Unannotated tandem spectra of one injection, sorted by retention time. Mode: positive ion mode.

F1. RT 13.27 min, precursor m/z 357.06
pk 119.9511 3
pk 149.0237 1
pk 250.8812 1
pk 258.9514 7
pk 266.9995 30
pk 267.9988 18
pk 268.9959 100
pk 269.9781 2
pk 270.9752 8
pk 285.0101 17
pk 286.0095 11
pk 287.0065 55
pk 322.0348 2
pk 324.0272 4
pk 338.8056 13
pk 341.0354 10

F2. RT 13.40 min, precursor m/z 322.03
pk 175.0026 2
pk 223.0393 6
pk 249.0186 1
pk 251.0343 47
pk 267.0292 2
pk 295.0241 64
pk 304.0244 100
pk 305.0279 3

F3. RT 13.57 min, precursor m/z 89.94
pk 58.8874 14
pk 65.9557 16
pk 66.0712 17
pk 77.9987 100
pk 78.9991 58
pk 82.9965 64
pk 83.9967 23
pk 87.0040 47
pk 88.0042 63

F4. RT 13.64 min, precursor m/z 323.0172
pk 175.0027 2
pk 223.0394 5
pk 239.0342 1
pk 251.0343 48
pk 267.0293 2
pk 279.0295 1
pk 295.0241 62
pk 304.0245 54
pk 305.0280 11
pk 323.0191 100

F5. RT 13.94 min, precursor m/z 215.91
pk 66.0666 6
pk 85.9169 6
pk 105.9349 7
pk 107.8478 7
pk 119.9509 31
pk 120.0236 10
pk 136.0629 12
pk 171.9302 14
pk 171.9828 7
pk 173.9719 11
pk 174.9563 17
pk 185.0835 8
pk 186.9888 7
pk 187.0868 41
pk 188.0709 38
pk 188.0903 11
pk 196.9299 10
pk 197.9012 100
pk 197.9722 12
pk 198.0553 24
pk 211.9044 7
pk 215.9118 49

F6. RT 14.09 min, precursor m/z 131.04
pk 55.0268 1
pk 63.9462 1
pk 77.1058 2
pk 88.9243 1
pk 89.9396 2
pk 96.9327 2
pk 102.9472 2
pk 104.0345 2
pk 105.9341 1
pk 112.9559 100
pk 119.9511 5
pk 120.0240 2

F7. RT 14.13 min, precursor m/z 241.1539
pk 96.0808 1
pk 100.0758 1
pk 111.0440 2
pk 113.1075 8
pk 114.0915 100
pk 119.9510 6
pk 128.0708 21
pk 136.9314 2
pk 170.9363 1
pk 194.9073 3
pk 196.9525 2
pk 206.1178 4
pk 213.8885 1
pk 215.9292 1
pk 220.9194 1
pk 222.8742 1
pk 222.9454 2
pk 223.1438 6
pk 224.1284 58
pk 232.0150 1
pk 234.1972 1
pk 235.1857 1

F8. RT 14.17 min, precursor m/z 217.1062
pk 83.0856 2
pk 111.0441 6
pk 111.0805 4
pk 119.9511 1
pk 136.0633 3
pk 155.0704 100
pk 173.0810 47
pk 199.0967 48

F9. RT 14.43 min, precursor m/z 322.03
pk 175.0026 1
pk 223.0392 5
pk 249.0187 1
pk 251.0342 47
pk 267.0292 2
pk 295.0241 60
pk 304.0244 100
pk 305.0280 3

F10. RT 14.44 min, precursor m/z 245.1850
pk 100.1121 17
pk 117.1387 7
pk 209.1650 100
pk 210.1490 7
pk 210.1682 3
pk 227.1756 60
pk 227.8676 2
pk 228.1597 2
pk 228.1790 3

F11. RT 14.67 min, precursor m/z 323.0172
pk 175.0027 2
pk 223.0393 7
pk 239.0342 1
pk 251.0342 60
pk 267.0292 2
pk 279.0294 1
pk 295.0241 81
pk 304.0245 70
pk 305.0279 16
pk 323.0190 100

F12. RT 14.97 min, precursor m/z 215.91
pk 50.0750 6
pk 66.0032 5
pk 82.0040 5
pk 114.8964 6
pk 119.9511 40
pk 119.9691 7
pk 119.9747 6
pk 120.9650 7
pk 136.0631 14
pk 136.0960 6
pk 138.0143 5
pk 160.0950 6
pk 171.9304 14
pk 173.9736 8
pk 185.0838 13
pk 187.0868 31
pk 188.0706 36
pk 192.2463 6
pk 197.9012 100
pk 198.0553 28
pk 200.0945 11
pk 215.9119 48

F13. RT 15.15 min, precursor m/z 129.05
pk 70.9579 7
pk 78.0390 4
pk 83.0856 17
pk 84.8837 4
pk 96.9610 100
pk 110.9607 14
pk 111.0442 8
pk 111.0804 14
pk 112.0759 9
pk 114.9718 8
pk 119.9428 5
pk 119.9511 19
pk 124.9672 18
pk 125.9206 4

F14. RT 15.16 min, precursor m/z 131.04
pk 56.0009 1
pk 61.8935 1
pk 65.9904 2
pk 69.0033 1
pk 76.0448 2
pk 89.9394 2
pk 93.0285 2
pk 105.9348 2
pk 106.0989 1
pk 112.9559 100
pk 119.9511 8
pk 131.0439 1

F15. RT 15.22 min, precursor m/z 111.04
pk 50.5206 3
pk 52.7999 3
pk 59.2932 3
pk 60.5984 4
pk 66.1778 3
pk 75.1131 3
pk 76.3514 3
pk 79.1793 5
pk 80.2496 4
pk 83.0491 100
pk 86.3796 4
pk 90.5069 14
pk 90.5940 3
pk 93.0699 4
pk 99.5020 3
pk 99.5124 13
pk 101.5565 22
pk 105.5269 3

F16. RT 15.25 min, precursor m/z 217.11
pk 83.0856 2
pk 111.0442 6
pk 111.0806 5
pk 119.9510 1
pk 129.0547 1
pk 136.0632 3
pk 155.0704 100
pk 173.0810 43
pk 198.9244 1
pk 199.0182 3
pk 199.0967 45

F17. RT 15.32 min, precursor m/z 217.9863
pk 111.0805 1
pk 113.9763 3
pk 115.9556 9
pk 119.9510 2
pk 127.9920 4
pk 129.9713 7
pk 155.0704 25
pk 155.9870 100
pk 156.0738 6
pk 171.9819 13
pk 173.0809 7
pk 173.9975 18
pk 199.0967 11
pk 199.9768 69
pk 200.0033 1
pk 200.0999 3
pk 217.9874 47

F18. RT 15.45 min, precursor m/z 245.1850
pk 100.1122 23
pk 117.1388 8
pk 209.1651 100
pk 210.1492 8
pk 227.1757 53
pk 228.1597 3

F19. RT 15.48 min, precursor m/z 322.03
pk 175.0026 2
pk 223.0392 7
pk 239.0342 1
pk 249.0186 1
pk 251.0341 62
pk 267.0291 2
pk 279.0289 1
pk 295.0240 81
pk 304.0243 100
pk 305.0278 4

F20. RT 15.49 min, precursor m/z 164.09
pk 55.9253 4
pk 58.0228 4
pk 72.9349 5
pk 77.9287 4
pk 82.9254 4
pk 88.9572 4
pk 119.9510 14
pk 120.0237 4
pk 135.9453 10
pk 137.1475 4
pk 145.9298 100
pk 146.0677 6
pk 153.9776 4
pk 158.8157 4

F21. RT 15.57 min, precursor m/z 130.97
pk 50.9977 1
pk 75.0929 1
pk 75.0948 2
pk 80.9641 2
pk 80.9720 2
pk 84.9377 2
pk 90.0558 1
pk 98.0474 2
pk 102.9479 2
pk 104.1130 2
pk 107.8585 2
pk 112.9559 100
pk 119.9422 2
pk 119.9510 7
pk 119.9767 2
pk 127.9067 2
pk 130.9665 48

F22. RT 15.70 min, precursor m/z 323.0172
pk 175.0027 1
pk 223.0394 5
pk 239.0341 1
pk 251.0343 47
pk 267.0293 1
pk 279.0292 1
pk 295.0241 62
pk 304.0245 47
pk 305.0280 10
pk 323.0191 100

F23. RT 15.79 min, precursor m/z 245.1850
pk 100.1121 17
pk 101.1154 2
pk 117.1387 8
pk 119.9509 2
pk 209.1650 100
pk 210.1489 7
pk 210.1683 19
pk 211.1521 2
pk 227.1756 58
pk 227.8678 3
pk 227.9713 1
pk 228.1594 2
pk 228.1789 10

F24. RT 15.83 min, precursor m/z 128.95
pk 61.9480 6
pk 65.0617 5
pk 66.0322 7
pk 83.0855 16
pk 95.9464 7
pk 96.9609 100
pk 100.0014 5
pk 105.8706 6
pk 110.9607 13
pk 111.0443 10
pk 111.0806 20
pk 112.9911 5
pk 114.1128 5
pk 114.9716 13
pk 119.9510 34
pk 124.9669 10
pk 128.9510 12

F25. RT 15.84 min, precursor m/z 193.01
pk 97.0052 7
pk 119.9509 20
pk 137.0226 5
pk 139.0892 6
pk 147.1166 8
pk 149.0237 8
pk 152.9034 6
pk 163.0522 11
pk 164.0500 8
pk 164.1062 7
pk 165.0184 100
pk 165.0529 7
pk 170.9140 23
pk 174.9123 11
pk 175.0034 10
pk 175.1482 17
pk 175.9195 15
pk 178.9115 62
pk 179.9112 8
pk 180.9097 14
pk 183.9094 7
pk 187.9166 15

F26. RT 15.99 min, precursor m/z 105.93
pk 65.0337 12
pk 66.9424 12
pk 73.9449 29
pk 82.9763 13
pk 87.9445 100
pk 96.9524 14

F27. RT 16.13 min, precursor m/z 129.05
pk 60.0010 3
pk 70.9579 10
pk 83.0855 21
pk 86.9335 4
pk 96.9610 100
pk 110.9607 13
pk 111.0439 5
pk 111.0805 17
pk 114.9715 7
pk 119.9511 22
pk 124.9674 12

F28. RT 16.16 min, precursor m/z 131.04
pk 73.9288 2
pk 82.0459 2
pk 86.0440 2
pk 87.9730 2
pk 89.9400 4
pk 98.0476 3
pk 102.9481 3
pk 111.1256 2
pk 112.9559 100
pk 119.9510 11
pk 120.0234 2

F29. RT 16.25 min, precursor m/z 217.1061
pk 83.0854 2
pk 111.0441 5
pk 111.0805 4
pk 136.0633 1
pk 155.0704 100
pk 173.0810 45
pk 199.0967 45

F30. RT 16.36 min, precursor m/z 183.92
pk 66.0227 1
pk 73.9003 1
pk 96.9612 1
pk 105.0336 100
pk 105.9350 2
pk 106.0369 24
pk 119.9509 5
pk 127.1056 1
pk 138.9641 3
pk 139.9679 3
pk 139.9718 4
pk 148.0241 1
pk 153.9118 2
pk 155.9954 2
pk 156.0812 5
pk 165.9016 38
pk 165.9122 6
pk 169.9266 1
pk 173.0388 1
pk 174.0432 4
pk 174.9176 1
pk 181.9176 2

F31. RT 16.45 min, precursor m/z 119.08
pk 50.0314 6
pk 56.9422 11
pk 74.9528 100
pk 78.9892 7
pk 90.9477 14
pk 91.0542 15
pk 94.9434 6
pk 100.9321 61
pk 100.9565 7

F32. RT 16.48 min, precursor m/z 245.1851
pk 100.1121 21
pk 117.1387 8
pk 209.1650 100
pk 210.1490 8
pk 227.1756 51
pk 228.1596 2
pk 245.1861 2

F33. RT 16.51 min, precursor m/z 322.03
pk 223.0394 9
pk 239.0343 1
pk 249.0186 1
pk 251.0342 76
pk 267.0293 2
pk 295.0240 100
pk 304.0245 67
pk 305.0279 6

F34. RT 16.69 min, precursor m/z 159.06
pk 55.9345 2
pk 88.9685 1
pk 96.9610 100
pk 99.0441 3
pk 100.9559 2
pk 114.9716 26
pk 117.0547 4
pk 117.9350 3
pk 119.9509 2
pk 124.9672 14
pk 128.9509 15
pk 131.0524 2
pk 131.0856 1
pk 140.9529 1

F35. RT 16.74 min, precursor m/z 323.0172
pk 175.0026 2
pk 195.0442 1
pk 223.0391 6
pk 239.0342 1
pk 251.0341 53
pk 267.0290 2
pk 279.0291 1
pk 295.0239 70
pk 304.0243 59
pk 305.0277 12
pk 323.0189 100

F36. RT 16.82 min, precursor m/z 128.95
pk 70.9578 10
pk 76.8816 5
pk 76.9382 4
pk 79.9018 4
pk 82.8927 5
pk 83.0855 13
pk 88.9685 6
pk 90.0540 5
pk 96.9609 100
pk 110.9606 17
pk 111.0441 8
pk 111.0804 19
pk 114.9711 9
pk 119.9511 22
pk 122.8788 4
pk 124.9672 12
pk 126.0701 6
pk 127.1452 4
pk 128.9509 13

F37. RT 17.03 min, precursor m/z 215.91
pk 75.0245 5
pk 119.9510 19
pk 126.9913 5
pk 136.0627 8
pk 153.9914 11
pk 167.0358 6
pk 171.9304 11
pk 173.9726 7
pk 174.9561 10
pk 184.0774 5
pk 185.0830 10
pk 187.0866 31
pk 188.0702 30
pk 188.0897 10
pk 196.9306 6
pk 197.9012 100
pk 197.9606 9
pk 197.9725 16
pk 197.9958 6
pk 198.0551 33
pk 198.1124 15
pk 215.9117 55

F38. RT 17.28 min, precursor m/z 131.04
pk 50.0786 1
pk 58.9180 2
pk 66.9236 2
pk 88.9461 2
pk 89.9399 3
pk 90.9130 2
pk 90.9275 1
pk 98.0475 2
pk 102.9481 3
pk 103.0545 2
pk 104.1003 2
pk 105.9348 3
pk 112.9559 100
pk 119.9509 9
pk 124.8953 1

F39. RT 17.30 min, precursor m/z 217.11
pk 83.0855 2
pk 111.0441 7
pk 111.0805 4
pk 119.9511 1
pk 129.0549 1
pk 136.0633 3
pk 155.0704 100
pk 173.0810 47
pk 199.0967 47

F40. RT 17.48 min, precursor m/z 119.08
pk 66.0097 15
pk 71.0641 15
pk 74.9527 100
pk 80.9133 16
pk 91.0543 25
pk 100.9321 70
pk 105.9348 28
pk 112.9721 14
pk 116.9561 13

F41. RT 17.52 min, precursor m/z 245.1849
pk 100.1121 18
pk 117.1387 7
pk 209.1649 100
pk 210.1489 7
pk 227.1755 57
pk 228.1595 2

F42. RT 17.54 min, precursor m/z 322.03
pk 175.0025 2
pk 223.0392 6
pk 249.0186 1
pk 251.0342 50
pk 267.0291 2
pk 295.0240 66
pk 304.0243 100
pk 305.0277 3

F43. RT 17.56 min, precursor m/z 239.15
pk 89.0597 28
pk 119.9510 2
pk 133.0860 86
pk 151.0965 9
pk 177.1121 22
pk 195.1227 11
pk 197.9011 100
pk 197.9268 4
pk 211.0392 4
pk 215.9117 51
pk 220.9194 1
pk 220.9309 1
pk 221.0711 4
pk 221.1383 4
pk 230.0729 6
pk 233.9223 2

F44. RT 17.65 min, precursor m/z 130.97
pk 54.0165 2
pk 68.9809 2
pk 69.9819 2
pk 77.9556 2
pk 80.0651 2
pk 100.1324 2
pk 102.9485 3
pk 112.9559 100
pk 119.9509 7
pk 130.9666 53

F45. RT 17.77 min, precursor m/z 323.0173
pk 175.0029 2
pk 223.0395 6
pk 239.0342 1
pk 251.0344 55
pk 267.0293 2
pk 279.0294 1
pk 295.0242 73
pk 304.0247 63
pk 305.0281 14
pk 323.0193 100

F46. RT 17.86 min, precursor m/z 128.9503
pk 59.9325 4
pk 78.9637 5
pk 83.0115 4
pk 83.0141 4
pk 83.0854 15
pk 84.9820 4
pk 93.1079 4
pk 96.9609 100
pk 98.1291 7
pk 103.0960 4
pk 110.9605 12
pk 111.0804 15
pk 112.0754 6
pk 114.9584 5
pk 114.9713 12
pk 119.9511 19
pk 120.0238 5
pk 124.9671 19
pk 128.9509 15

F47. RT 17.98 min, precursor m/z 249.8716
pk 105.9346 2
pk 119.9510 8
pk 139.0544 7
pk 151.0545 15
pk 153.0701 4
pk 167.0495 9
pk 175.0027 27
pk 179.0493 35
pk 195.0443 10
pk 207.0444 5
pk 215.0255 3
pk 217.8836 2
pk 222.9368 7
pk 223.0392 44
pk 223.9408 11
pk 226.8889 2
pk 231.8622 35
pk 232.8700 100
pk 233.0365 7
pk 240.9469 6
pk 243.1595 2
pk 249.8728 52

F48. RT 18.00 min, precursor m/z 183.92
pk 64.8988 1
pk 67.0579 1
pk 83.9290 1
pk 105.0335 100
pk 105.1380 1
pk 106.0369 25
pk 119.9434 2
pk 119.9509 5
pk 137.9999 2
pk 138.9642 3
pk 139.9667 2
pk 139.9725 4
pk 150.1241 2
pk 153.9113 2
pk 156.0810 4
pk 165.0938 1
pk 165.9015 45
pk 165.9122 8
pk 166.0502 2
pk 169.9261 1
pk 171.9222 4
pk 181.9174 3

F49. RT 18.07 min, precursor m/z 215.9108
pk 94.0593 5
pk 104.8929 5
pk 105.0095 6
pk 107.9526 5
pk 119.9510 16
pk 119.9747 6
pk 126.9985 5
pk 153.9922 8
pk 171.9305 14
pk 172.0680 5
pk 174.9563 10
pk 185.0837 6
pk 187.0867 34
pk 187.9577 6
pk 188.0704 25
pk 188.0898 15
pk 197.9013 100
pk 197.9722 8
pk 198.0554 21
pk 200.0703 5
pk 212.7905 4
pk 215.9118 47

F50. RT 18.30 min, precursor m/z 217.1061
pk 83.0855 2
pk 111.0441 6
pk 111.0805 5
pk 119.9512 1
pk 129.0549 1
pk 136.0631 2
pk 155.0704 100
pk 173.0809 46
pk 199.0966 47

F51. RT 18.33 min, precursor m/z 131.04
pk 51.0686 2
pk 80.0537 2
pk 86.0610 2
pk 89.9398 4
pk 91.0567 2
pk 101.0115 2
pk 112.9558 100
pk 113.9967 2
pk 119.9509 10
pk 120.0242 2

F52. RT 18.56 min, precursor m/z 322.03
pk 175.0025 2
pk 223.0392 5
pk 249.0186 1
pk 251.0341 45
pk 267.0292 1
pk 295.0240 59
pk 304.0243 100
pk 305.0277 3

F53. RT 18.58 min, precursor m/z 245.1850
pk 100.1121 18
pk 117.1387 7
pk 209.1650 100
pk 210.1491 7
pk 210.1684 1
pk 227.1756 59
pk 227.8677 1
pk 228.1596 3

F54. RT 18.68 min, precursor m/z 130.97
pk 72.9349 2
pk 78.1025 1
pk 80.9716 1
pk 90.0553 2
pk 99.8551 1
pk 102.9478 3
pk 103.0544 2
pk 112.9558 100
pk 119.9509 9
pk 122.8872 2
pk 128.9127 1
pk 130.9664 50

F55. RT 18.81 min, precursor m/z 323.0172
pk 175.0027 2
pk 195.0446 1
pk 223.0393 6
pk 239.0341 1
pk 251.0342 49
pk 267.0293 2
pk 279.0291 1
pk 295.0240 63
pk 304.0244 54
pk 305.0279 11
pk 323.0190 100

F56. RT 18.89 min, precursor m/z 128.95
pk 51.9864 3
pk 63.9054 3
pk 68.0253 3
pk 70.9577 7
pk 71.0705 4
pk 72.9341 3
pk 83.0855 16
pk 85.9266 3
pk 96.9610 100
pk 109.0729 3
pk 110.9606 14
pk 111.0443 4
pk 111.0805 17
pk 112.0757 3
pk 114.9716 9
pk 119.9510 17
pk 123.1151 3
pk 124.9671 15
pk 128.9510 13

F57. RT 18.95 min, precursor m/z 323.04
pk 175.0024 3
pk 195.0440 1
pk 223.0392 8
pk 239.0342 1
pk 251.0341 75
pk 267.0291 2
pk 295.0239 100
pk 304.0243 84
pk 305.0277 20
pk 323.0402 2

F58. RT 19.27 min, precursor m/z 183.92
pk 102.9474 1
pk 105.0335 100
pk 106.0368 22
pk 119.9510 6
pk 120.0231 1
pk 129.0700 1
pk 138.9642 3
pk 139.9671 2
pk 139.9717 3
pk 151.9157 1
pk 153.9114 2
pk 155.0486 1
pk 156.0805 3
pk 163.8618 1
pk 165.9015 51
pk 165.9217 1
pk 167.9106 1
pk 171.9219 1
pk 181.9180 2

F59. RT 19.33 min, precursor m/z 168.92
pk 59.9379 16
pk 67.0493 12
pk 72.0496 12
pk 79.1018 12
pk 80.9839 12
pk 105.9350 15
pk 109.0650 24
pk 115.9824 12
pk 119.9433 15
pk 119.9510 64
pk 119.9760 17
pk 120.9649 16
pk 123.0804 35
pk 123.1170 19
pk 127.0389 52
pk 150.9145 100
pk 151.0754 80
pk 151.1117 21
pk 151.1494 16
pk 151.8963 27
pk 155.0880 13

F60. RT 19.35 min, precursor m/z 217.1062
pk 83.0856 2
pk 111.0441 7
pk 111.0805 4
pk 119.9510 2
pk 129.0547 1
pk 136.0632 2
pk 155.0704 100
pk 173.0810 46
pk 199.0967 46

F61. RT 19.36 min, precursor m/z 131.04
pk 62.8949 2
pk 86.9615 2
pk 89.9399 4
pk 91.1271 2
pk 112.9559 100
pk 119.9510 9
pk 123.9460 3

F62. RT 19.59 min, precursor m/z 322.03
pk 175.0027 1
pk 223.0392 5
pk 249.0186 1
pk 251.0341 44
pk 267.0292 2
pk 295.0239 59
pk 304.0243 100
pk 305.0277 3
pk 322.0348 2

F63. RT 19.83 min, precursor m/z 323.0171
pk 175.0025 1
pk 195.0442 1
pk 223.0392 6
pk 239.0340 1
pk 251.0341 45
pk 267.0292 1
pk 279.0293 1
pk 295.0240 59
pk 304.0244 52
pk 305.0279 11
pk 323.0189 100

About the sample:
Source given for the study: environmental samples
MS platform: LTQ Orbitrap Velos Pro
Preparation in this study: Filtered stream water, nano-HPLC on in-house C18 column (ACN/water/formic acid gradient), LTQ Orbitrap Velos Pro, positive ESI, data-dependent top 5 CID MS2.
Health: hydraulic fracturing unimpacted
Treatment: DBNPA biocide
Time: day 0
Material: stream water
Setting: East Elk stream
Microcosm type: biotic
Title: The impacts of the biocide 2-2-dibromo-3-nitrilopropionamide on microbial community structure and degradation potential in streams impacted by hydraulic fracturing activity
